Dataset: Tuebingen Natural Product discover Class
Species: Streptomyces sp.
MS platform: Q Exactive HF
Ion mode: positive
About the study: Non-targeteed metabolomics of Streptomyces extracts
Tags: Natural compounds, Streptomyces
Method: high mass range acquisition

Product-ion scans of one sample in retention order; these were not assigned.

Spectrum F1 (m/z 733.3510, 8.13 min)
strong (>30%): 385.1778 371.1622
medium (5-30%): 733.3506
weak (<5%): 303.3227

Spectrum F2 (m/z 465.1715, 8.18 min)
strong (>30%): 218.0598 297.0088 419.1386 437.1494 204.0443 131.0002 311.0241 205.0521 401.1278 381.1017 217.0516
medium (5-30%): 442.1543 325.0403 232.0752 285.0086 116.9845 301.0019 260.1072 339.0541 145.0156 157.0156 167.0362

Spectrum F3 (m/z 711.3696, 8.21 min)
strong (>30%): 371.1624 385.1779
medium (5-30%): 219.1161 219.1419 303.3239
weak (<5%): 371.2148 445.4753 367.1371

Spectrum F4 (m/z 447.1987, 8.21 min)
strong (>30%): 401.1664
medium (5-30%): 419.1707 383.1561 219.0209 365.1440

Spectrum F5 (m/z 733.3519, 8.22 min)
strong (>30%): 385.1781 371.1619
medium (5-30%): 733.3466 303.3269
weak (<5%): 137.0990 357.0095 64.0023 156.0644 85.9839 67.0597

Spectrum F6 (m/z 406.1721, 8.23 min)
strong (>30%): 401.1663
medium (5-30%): 383.1554 365.1446 278.0132
weak (<5%): 219.0058 277.0068 260.0013 219.0325

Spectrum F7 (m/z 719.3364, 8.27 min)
strong (>30%): 371.1619
medium (5-30%): 219.0014 385.1799 357.1458 303.3422 232.8370 192.9191 122.9523

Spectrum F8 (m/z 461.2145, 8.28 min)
strong (>30%): 433.1925 415.1818
medium (5-30%): 397.1718 379.1619
weak (<5%): 277.0061 456.2025

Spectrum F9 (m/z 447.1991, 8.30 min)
strong (>30%): 401.1663
medium (5-30%): 419.1714 383.1551 219.0769 365.1461
weak (<5%): 303.3283 424.1782 278.0121 125.1260 331.8743 50.0461

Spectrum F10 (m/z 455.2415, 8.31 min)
strong (>30%): 455.2411 219.0244
medium (5-30%): 142.9385 218.9993 303.3373 391.3013 160.0410 101.0803 52.9697 56.8948 118.9124

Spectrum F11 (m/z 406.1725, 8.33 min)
strong (>30%): 401.1665
medium (5-30%): 383.1555 365.1453
weak (<5%): 277.0038 74.0969 303.3223 253.9470 140.1080
